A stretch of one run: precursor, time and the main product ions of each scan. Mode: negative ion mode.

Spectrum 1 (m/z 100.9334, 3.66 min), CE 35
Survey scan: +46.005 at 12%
79.140(99.6),67.677(94.2),64.595(90.2),57.034(100.0),51.485(97.8)

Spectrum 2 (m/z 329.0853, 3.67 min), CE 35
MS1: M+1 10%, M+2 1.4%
61.988(100.0)

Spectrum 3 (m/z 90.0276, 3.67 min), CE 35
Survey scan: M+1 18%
90.027(100.0),86.021(20.2),84.214(22.2),73.154(19.1),70.569(19.7),57.879(23.1),54.254(19.6),52.389(19.1)

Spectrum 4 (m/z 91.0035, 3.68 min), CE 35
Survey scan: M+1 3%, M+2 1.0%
67.616(91.9),58.146(100.0),50.927(91.5),50.603(96.9)

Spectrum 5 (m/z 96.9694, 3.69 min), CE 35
79.957(92.6),78.959(100.0)

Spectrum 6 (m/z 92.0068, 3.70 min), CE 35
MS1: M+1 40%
86.031(98.2),74.458(83.8),74.139(79.0),71.075(100.0),59.280(77.8),57.941(80.1),55.682(86.5)

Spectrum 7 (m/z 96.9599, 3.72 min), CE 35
96.960(100.0),79.957(48.3),78.959(48.8)

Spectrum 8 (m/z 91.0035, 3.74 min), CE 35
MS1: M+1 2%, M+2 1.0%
63.227(100.0),61.189(88.5),58.648(93.3)

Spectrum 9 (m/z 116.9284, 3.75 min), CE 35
116.928(78.7),99.925(100.0),73.029(8.1)

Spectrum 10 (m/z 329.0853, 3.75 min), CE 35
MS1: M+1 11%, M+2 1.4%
173.538(3.5),61.988(100.0)

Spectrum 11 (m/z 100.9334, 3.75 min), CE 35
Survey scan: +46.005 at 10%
100.933(100.0),87.449(86.5),74.175(96.1),71.326(76.7),70.696(83.0),67.622(87.2),64.601(76.9),63.864(80.3),57.423(79.4),50.533(87.1)

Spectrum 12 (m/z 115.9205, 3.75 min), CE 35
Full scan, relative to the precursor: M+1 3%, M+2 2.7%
115.920(64.4),111.871(10.4),99.925(100.0),98.024(17.8),97.931(22.1),77.044(10.6),50.930(11.1)

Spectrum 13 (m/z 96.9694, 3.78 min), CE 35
79.957(98.1),78.959(100.0)

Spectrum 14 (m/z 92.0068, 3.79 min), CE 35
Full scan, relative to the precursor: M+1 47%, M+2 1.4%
85.176(96.4),79.098(87.5),63.203(100.0),61.870(84.8),53.079(84.1)

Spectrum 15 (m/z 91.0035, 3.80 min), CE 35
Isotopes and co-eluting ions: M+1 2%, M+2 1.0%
62.987(90.6),58.659(100.0),57.922(96.3),54.974(94.4)

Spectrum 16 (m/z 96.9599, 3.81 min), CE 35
96.960(100.0),79.957(43.8),78.959(49.0)

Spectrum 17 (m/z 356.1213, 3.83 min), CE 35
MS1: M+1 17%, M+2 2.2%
150.001(4.5),149.993(4.4),149.985(7.1),149.977(4.0),149.969(4.0),89.024(100.0)

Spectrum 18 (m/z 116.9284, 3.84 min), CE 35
116.928(82.5),99.925(100.0),73.029(8.9)

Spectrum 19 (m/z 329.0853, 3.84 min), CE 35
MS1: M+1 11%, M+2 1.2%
61.988(100.0)

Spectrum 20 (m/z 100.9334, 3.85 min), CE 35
100.933(100.0),83.573(67.0),69.325(63.7),67.110(68.5),62.781(64.6),58.009(66.4),57.034(95.9)

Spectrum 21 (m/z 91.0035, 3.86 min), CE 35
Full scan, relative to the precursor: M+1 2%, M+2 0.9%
82.527(100.0),73.448(93.8),72.504(89.0),71.548(88.9),53.063(93.7)

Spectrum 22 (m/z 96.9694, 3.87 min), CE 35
79.957(100.0),78.959(99.5)

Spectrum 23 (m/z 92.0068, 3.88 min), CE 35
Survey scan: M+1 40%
67.673(100.0),61.951(96.4),52.350(97.1)

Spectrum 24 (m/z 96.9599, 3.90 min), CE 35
96.960(100.0),79.957(49.9),78.959(44.2)

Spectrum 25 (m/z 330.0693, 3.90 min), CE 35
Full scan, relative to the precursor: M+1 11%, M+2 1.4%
61.988(100.0)

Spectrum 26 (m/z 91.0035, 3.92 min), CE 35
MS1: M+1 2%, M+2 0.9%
58.738(100.0)

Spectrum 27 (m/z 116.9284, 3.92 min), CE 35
116.928(75.4),99.925(100.0),73.029(8.8)

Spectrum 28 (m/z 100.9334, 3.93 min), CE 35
79.492(65.1),68.255(64.9),62.434(58.5),61.413(60.5),57.034(100.0),54.529(59.3)

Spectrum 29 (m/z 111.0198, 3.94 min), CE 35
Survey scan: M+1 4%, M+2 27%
111.020(100.0),94.160(27.4),79.272(26.9),76.252(26.9),73.608(29.1),70.273(26.8)

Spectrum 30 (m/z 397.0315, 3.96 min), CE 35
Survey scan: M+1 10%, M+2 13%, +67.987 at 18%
397.030(18.6),351.027(23.9),267.073(34.8),264.989(7.4),234.238(4.9),218.983(95.1),190.988(29.8),135.031(100.0),98.939(6.6),66.070(5.1)

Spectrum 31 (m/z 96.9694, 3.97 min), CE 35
79.957(100.0),78.959(89.9)

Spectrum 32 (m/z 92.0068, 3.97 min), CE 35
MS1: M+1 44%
84.242(80.7),69.647(71.8),60.349(79.6),60.062(79.2),54.568(100.0),54.526(79.3),52.254(87.4)

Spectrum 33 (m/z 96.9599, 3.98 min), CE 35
96.960(100.0),79.957(47.3),78.959(41.9)

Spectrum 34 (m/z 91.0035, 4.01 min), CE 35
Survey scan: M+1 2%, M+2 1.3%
69.985(79.9),69.388(95.9),57.933(100.0)

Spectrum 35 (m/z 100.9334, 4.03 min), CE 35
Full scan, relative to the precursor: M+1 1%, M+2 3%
97.247(92.4),96.342(84.7),87.107(100.0),68.185(85.2),67.603(86.8),64.649(80.4),62.912(81.2),60.174(88.0),52.360(80.0)

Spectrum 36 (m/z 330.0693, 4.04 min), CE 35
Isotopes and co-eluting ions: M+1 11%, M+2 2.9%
61.988(100.0)

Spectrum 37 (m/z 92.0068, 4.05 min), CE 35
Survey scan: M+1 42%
84.570(85.9),82.638(100.0),80.163(85.9),76.230(82.5),70.641(82.9),70.025(93.1),55.981(76.5),53.624(91.6)

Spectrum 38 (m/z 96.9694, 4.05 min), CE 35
79.957(93.9),78.959(100.0)

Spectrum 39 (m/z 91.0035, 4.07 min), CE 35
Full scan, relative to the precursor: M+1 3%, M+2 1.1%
65.721(80.2),63.947(94.3),62.720(100.0),62.256(83.1),60.153(77.3),59.929(85.9),54.780(88.7)

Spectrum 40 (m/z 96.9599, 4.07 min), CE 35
96.960(100.0),79.957(46.8),78.959(46.7)

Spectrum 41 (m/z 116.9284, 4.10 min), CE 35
116.928(77.5),99.925(100.0),73.029(8.8)

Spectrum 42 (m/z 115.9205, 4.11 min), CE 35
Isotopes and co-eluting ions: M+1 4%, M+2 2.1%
115.920(70.1),99.925(100.0),99.127(11.2),97.931(21.9),74.024(12.1)

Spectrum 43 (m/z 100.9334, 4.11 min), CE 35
85.570(98.1),84.672(92.8),71.179(84.2),67.843(83.8),55.813(85.6),55.495(100.0),52.975(87.1)

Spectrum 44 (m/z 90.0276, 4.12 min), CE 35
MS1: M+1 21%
90.027(100.0),71.014(25.6),59.045(18.3)

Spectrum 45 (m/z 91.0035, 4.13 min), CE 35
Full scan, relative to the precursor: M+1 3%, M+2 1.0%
78.593(100.0),73.367(90.1),64.096(86.6),58.675(92.3),53.687(88.6),51.774(99.7),50.537(86.1),50.032(88.0)

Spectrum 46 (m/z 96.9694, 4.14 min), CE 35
79.957(100.0),78.959(98.0)

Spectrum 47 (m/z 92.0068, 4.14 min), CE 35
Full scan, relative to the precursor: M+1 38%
80.979(93.8),80.889(96.1),53.055(100.0)

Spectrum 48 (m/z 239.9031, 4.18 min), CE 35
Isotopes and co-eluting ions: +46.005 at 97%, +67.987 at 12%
173.540(100.0),137.239(8.2),134.851(10.3),106.891(10.6),100.352(8.6),82.137(10.8),59.251(8.8),54.921(8.5),52.236(9.1)

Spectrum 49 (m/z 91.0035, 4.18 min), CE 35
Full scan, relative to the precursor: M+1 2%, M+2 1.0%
85.109(93.4),85.032(98.9),70.069(94.4),61.051(100.0),53.949(82.3)

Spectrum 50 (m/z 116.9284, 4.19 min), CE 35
116.928(83.2),99.925(100.0),73.029(8.5)

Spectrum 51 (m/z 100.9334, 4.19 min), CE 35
91.269(83.3),88.504(100.0),69.340(92.7),57.034(93.0),50.326(86.2)

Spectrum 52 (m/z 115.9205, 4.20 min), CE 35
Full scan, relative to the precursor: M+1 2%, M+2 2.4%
115.920(53.4),112.308(10.1),110.764(8.9),99.926(100.0),97.931(20.7),70.812(8.4),65.325(8.0),64.736(8.8),59.524(8.5),54.532(8.4)

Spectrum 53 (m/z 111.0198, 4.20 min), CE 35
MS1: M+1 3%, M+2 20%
111.020(100.0),85.334(21.7),56.854(17.9),52.464(16.7),51.678(17.7)

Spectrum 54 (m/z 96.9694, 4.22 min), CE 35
79.957(100.0),78.959(88.0)

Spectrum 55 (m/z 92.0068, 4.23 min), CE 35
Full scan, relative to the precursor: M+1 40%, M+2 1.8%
67.106(88.3),64.732(91.7),58.030(91.2),56.144(100.0)

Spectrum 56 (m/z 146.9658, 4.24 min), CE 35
102.932(3.7),101.024(3.3),75.008(3.1),61.988(100.0)

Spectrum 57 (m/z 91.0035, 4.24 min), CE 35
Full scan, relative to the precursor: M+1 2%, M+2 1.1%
80.763(86.8),78.464(82.9),75.960(80.8),68.429(88.3),58.671(100.0),52.593(87.8)

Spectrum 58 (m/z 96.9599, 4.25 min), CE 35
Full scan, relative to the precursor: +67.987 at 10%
96.960(100.0),79.957(51.6),78.959(47.3)

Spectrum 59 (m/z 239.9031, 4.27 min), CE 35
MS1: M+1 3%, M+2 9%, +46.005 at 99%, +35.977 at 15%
217.482(26.1),211.944(25.6),176.990(25.2),173.540(100.0),149.530(33.3),72.240(25.4),65.624(26.8),59.217(23.7),52.910(27.1)

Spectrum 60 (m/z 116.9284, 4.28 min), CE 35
116.928(78.0),99.925(100.0),73.029(7.7),59.014(6.2)

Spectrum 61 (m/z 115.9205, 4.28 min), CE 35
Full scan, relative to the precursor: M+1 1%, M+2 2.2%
115.920(77.5),99.925(100.0),97.931(15.0),74.025(12.6),64.085(10.6)

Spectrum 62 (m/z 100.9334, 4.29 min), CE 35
100.933(100.0),59.023(67.6),57.034(83.3),52.918(76.0)

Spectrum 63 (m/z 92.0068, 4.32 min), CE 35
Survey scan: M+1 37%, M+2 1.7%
78.980(100.0),77.284(93.5),75.682(94.2),74.292(92.4),70.579(99.2)

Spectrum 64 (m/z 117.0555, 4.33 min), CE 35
99.925(100.0),73.029(6.2),59.013(4.2)

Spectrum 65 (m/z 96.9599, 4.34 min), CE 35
96.960(100.0),79.957(45.7),78.959(43.4)

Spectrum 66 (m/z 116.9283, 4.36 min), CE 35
116.928(89.9),99.925(100.0),73.029(7.3)

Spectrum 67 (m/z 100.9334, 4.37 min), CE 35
95.331(94.7),94.479(80.7),60.811(100.0),57.417(72.1),56.276(83.0),52.423(71.9),51.633(74.1),50.784(67.2),50.519(75.6)

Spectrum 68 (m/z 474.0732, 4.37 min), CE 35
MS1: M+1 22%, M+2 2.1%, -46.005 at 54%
382.062(5.0),265.004(100.0),237.009(17.1),221.014(16.7),218.999(41.0),175.008(7.5),145.930(8.6),126.936(19.1),101.941(9.7),82.946(10.6)

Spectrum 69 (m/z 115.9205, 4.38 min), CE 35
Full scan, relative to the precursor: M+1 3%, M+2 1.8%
115.920(79.7),99.925(100.0),97.931(12.1),74.024(7.5),64.893(8.2)

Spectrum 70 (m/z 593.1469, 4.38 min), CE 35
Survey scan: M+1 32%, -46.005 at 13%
384.078(100.0),382.062(5.6),265.004(53.2),237.009(11.5),221.014(14.5),218.999(34.8),216.983(8.5),175.009(5.6),126.936(22.4),82.946(12.2)

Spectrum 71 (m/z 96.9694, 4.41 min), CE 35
79.957(100.0),78.959(88.5)

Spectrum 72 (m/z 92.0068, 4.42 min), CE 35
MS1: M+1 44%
87.128(89.0),82.177(85.5),81.845(94.1),71.502(100.0),61.988(83.2),61.571(93.9),59.890(87.2)

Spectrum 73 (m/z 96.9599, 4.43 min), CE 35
96.960(100.0),79.957(52.2),78.959(42.6)

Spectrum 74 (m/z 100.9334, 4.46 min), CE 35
66.797(80.2),63.131(100.0),59.688(86.7)

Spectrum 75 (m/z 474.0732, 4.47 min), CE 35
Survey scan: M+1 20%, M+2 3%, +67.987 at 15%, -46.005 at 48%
265.004(100.0),237.009(17.9),221.014(17.3),218.999(49.9),216.983(6.1),145.931(9.4),127.944(6.3),126.936(22.4),101.941(7.8),82.946(12.0)

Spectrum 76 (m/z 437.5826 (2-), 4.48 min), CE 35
732.722(4.1),322.044(7.1),211.001(8.2),173.538(68.6),135.051(3.2),134.047(100.0),128.035(3.7),110.036(23.6),96.969(14.4),78.959(32.2)

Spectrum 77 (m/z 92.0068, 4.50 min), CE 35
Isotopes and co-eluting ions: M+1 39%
81.008(99.0),77.587(93.8),55.012(91.3),54.640(93.2),52.496(100.0),50.336(88.3)

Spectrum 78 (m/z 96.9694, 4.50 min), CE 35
79.957(100.0),78.959(95.9)

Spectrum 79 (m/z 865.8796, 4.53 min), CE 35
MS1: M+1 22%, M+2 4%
126.905(100.0)

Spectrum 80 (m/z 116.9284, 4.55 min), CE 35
116.928(80.7),99.925(100.0),73.029(6.8)

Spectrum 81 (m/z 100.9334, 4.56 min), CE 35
100.934(91.0),88.698(73.3),70.302(69.9),57.034(100.0)

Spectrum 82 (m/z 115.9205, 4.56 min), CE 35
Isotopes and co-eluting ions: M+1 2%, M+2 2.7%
115.920(100.0),99.925(94.5),98.024(16.2),97.931(20.3),89.951(10.3),70.922(10.7)

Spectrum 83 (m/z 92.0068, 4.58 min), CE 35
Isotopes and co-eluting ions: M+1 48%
78.189(89.5),64.308(100.0),63.441(97.9),60.285(90.9)

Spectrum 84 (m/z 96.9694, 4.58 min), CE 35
79.957(100.0),78.959(81.3)

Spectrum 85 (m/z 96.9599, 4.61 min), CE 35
96.960(100.0),79.957(49.4),78.959(42.6)

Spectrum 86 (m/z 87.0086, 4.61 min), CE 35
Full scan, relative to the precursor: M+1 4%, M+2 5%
87.009(100.0),60.152(20.1)

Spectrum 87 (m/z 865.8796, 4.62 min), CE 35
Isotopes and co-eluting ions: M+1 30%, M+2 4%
126.905(100.0)

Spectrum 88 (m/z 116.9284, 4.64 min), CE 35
116.928(76.1),99.925(100.0),73.029(7.9)

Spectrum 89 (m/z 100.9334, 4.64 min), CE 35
100.934(100.0),74.013(64.1),65.096(55.7)

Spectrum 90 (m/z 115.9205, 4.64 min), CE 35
115.920(76.5),113.895(9.1),99.925(100.0),98.024(11.7)

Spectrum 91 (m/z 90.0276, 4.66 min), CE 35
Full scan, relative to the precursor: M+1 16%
90.027(100.0),72.945(18.6),71.013(17.2)

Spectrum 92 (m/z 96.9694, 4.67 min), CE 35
79.957(100.0),78.959(80.8)

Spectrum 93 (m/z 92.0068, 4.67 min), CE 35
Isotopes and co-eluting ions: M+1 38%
88.947(65.1),82.835(100.0),79.580(66.3),76.486(68.0),64.598(75.0),60.588(69.5),59.324(67.8)

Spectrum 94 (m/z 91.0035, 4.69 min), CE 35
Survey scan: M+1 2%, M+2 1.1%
79.062(100.0),70.646(82.3),69.228(79.3),62.745(74.1),59.818(78.4)

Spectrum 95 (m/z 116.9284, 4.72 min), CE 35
116.928(83.2),99.925(100.0),73.029(8.5),59.014(4.7)

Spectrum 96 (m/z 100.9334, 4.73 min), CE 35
100.933(67.0),83.931(100.0),66.893(54.3),57.034(68.2)

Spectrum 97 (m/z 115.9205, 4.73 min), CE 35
115.920(71.4),99.925(100.0),74.024(12.6),69.018(7.3)

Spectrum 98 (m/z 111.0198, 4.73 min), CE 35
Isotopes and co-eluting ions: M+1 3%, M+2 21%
111.020(100.0),101.174(19.5),95.702(18.6),92.194(18.1),82.723(19.1),82.595(20.6),79.957(18.1),72.341(22.2),70.231(17.8),54.780(18.4)

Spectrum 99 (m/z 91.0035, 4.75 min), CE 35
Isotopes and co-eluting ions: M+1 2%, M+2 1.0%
86.015(79.0),73.709(100.0),59.606(86.0)

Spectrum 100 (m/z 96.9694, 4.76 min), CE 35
79.957(100.0),78.959(81.7)

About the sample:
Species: Homo sapiens
MS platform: Thermo Fusion Tribrid Orbitrap
Study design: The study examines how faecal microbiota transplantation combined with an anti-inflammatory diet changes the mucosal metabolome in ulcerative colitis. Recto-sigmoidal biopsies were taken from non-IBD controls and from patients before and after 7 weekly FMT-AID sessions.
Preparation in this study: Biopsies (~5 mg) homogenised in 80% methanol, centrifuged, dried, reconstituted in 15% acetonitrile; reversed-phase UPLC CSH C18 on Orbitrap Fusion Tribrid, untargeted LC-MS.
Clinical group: non-IBD control
Material: colon biopsy
Treatment: none (non-IBD control)
Run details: sample source: Biopsy
Project: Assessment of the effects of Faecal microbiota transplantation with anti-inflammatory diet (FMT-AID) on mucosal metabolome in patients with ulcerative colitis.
